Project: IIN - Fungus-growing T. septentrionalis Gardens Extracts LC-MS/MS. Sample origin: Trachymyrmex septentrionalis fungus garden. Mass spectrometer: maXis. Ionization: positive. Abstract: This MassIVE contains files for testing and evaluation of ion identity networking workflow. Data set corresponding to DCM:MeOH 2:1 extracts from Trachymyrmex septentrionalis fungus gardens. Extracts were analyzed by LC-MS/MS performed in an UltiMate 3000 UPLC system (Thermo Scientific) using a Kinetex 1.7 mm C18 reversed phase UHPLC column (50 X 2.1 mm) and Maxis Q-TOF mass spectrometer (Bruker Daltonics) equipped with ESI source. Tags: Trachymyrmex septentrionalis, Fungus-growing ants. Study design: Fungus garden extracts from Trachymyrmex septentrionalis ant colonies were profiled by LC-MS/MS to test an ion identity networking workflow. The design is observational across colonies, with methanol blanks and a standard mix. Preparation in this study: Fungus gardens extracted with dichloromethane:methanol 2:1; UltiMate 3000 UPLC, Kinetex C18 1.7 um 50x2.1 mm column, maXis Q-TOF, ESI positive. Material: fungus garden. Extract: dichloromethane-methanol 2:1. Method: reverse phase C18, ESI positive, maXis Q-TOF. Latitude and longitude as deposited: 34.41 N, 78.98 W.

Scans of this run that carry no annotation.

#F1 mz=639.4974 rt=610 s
151.1494 0.08
177.1655 0.11
199.1385 0.11
223.2117 0.02
302.2724 0.05
304.2304 0.08
328.2741 0.09
331.2693 0.06
337.2666 0.13
543.4465 0.10
583.5789 0.03
595.3878 0.03
637.4461 0.05
639.4980 1.00

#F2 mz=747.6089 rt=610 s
191.1798 0.09
203.1834 0.13
281.2143 0.11
335.2097 0.10
336.2321 0.11
351.2478 0.09
351.3841 0.11
377.2992 0.14
397.3191 0.11
454.2556 0.12
672.5318 0.16
745.5145 0.11
745.5884 0.14
747.6129 1.00

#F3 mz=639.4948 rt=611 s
161.0942 0.08
201.1609 0.09
209.0853 0.09
227.1990 0.09
231.0993 0.09
243.2045 0.10
327.2352 0.09
338.2796 0.09
359.2480 0.17
439.2825 0.13
451.6933 0.10
636.5709 0.09
637.6246 0.10
639.4977 1.00

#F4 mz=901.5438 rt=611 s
476.2177 0.06
518.2271 0.05
532.2602 0.05
589.2437 0.11
591.2570 0.19
592.2631 0.07
597.4517 0.05
607.2675 0.09
608.2614 0.14
609.2677 0.06
627.2447 0.08
841.5331 0.09
885.5464 0.05
901.5436 1.00

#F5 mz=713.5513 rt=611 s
131.0850 0.16
187.1419 0.15
229.1536 0.12
262.2483 0.19
287.0577 0.15
291.0270 0.16
433.3073 1.00
434.3114 0.17
625.5616 0.12
648.9966 0.12
692.6558 0.22
711.5062 0.13
711.5531 0.12
713.5529 0.43

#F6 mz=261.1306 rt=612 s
137.0538 0.11
163.0993 0.12
174.1305 0.11
186.0516 0.13
195.0819 0.05
202.8640 0.09
204.1183 0.11
221.2021 0.10
229.1458 0.14
256.8857 0.10
261.1287 1.00

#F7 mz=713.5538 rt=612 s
121.0977 0.13
130.0783 0.12
199.1397 0.14
262.2427 0.41
263.2424 0.13
294.0869 0.14
298.2724 0.22
433.3075 1.00
434.3169 0.40
435.3090 0.21
506.3638 0.13
675.4429 0.12
694.6572 0.18
713.5463 0.71

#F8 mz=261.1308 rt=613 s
122.9611 0.06
135.0875 0.09
136.0825 0.09
162.9803 0.12
190.1035 0.06
202.8655 0.17
215.8956 0.08
244.1545 0.07
258.1124 0.07
259.1303 0.06
261.1337 1.00

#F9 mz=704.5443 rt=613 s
199.1183 0.28
246.1165 0.28
267.1197 0.27
304.1514 0.32
322.1642 0.60
350.1621 0.66
462.2902 0.46
480.2909 0.31
575.4194 0.26
591.3837 0.46
639.4975 0.53
645.5107 0.32
686.7537 0.26
704.5441 1.00

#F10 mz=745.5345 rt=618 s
163.0698 0.23
183.0356 0.23
195.0049 0.27
405.2657 0.22
417.2896 0.20
433.3067 1.00
434.3119 0.35
465.2914 0.21
505.3211 0.37
519.3483 0.39
600.5139 0.21
616.4398 0.26
743.5946 0.40
745.5338 0.26

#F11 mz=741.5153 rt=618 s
133.0999 0.18
195.0024 0.22
299.2050 0.16
408.3061 0.20
433.2975 0.21
439.3943 0.14
598.4226 0.16
599.5004 0.22
604.1520 0.17
616.4526 0.33
739.4677 0.16
739.5340 0.19
739.7806 0.20
741.5086 1.00

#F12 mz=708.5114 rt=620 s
439.2001 0.19
495.2645 0.96
496.2682 0.26
551.3292 1.00
552.3345 0.45
553.3330 0.06
589.5233 0.06
607.3887 0.75
608.3899 0.28
609.4029 0.14
663.4506 0.36
664.4592 0.16
665.4605 0.10
705.5674 0.05
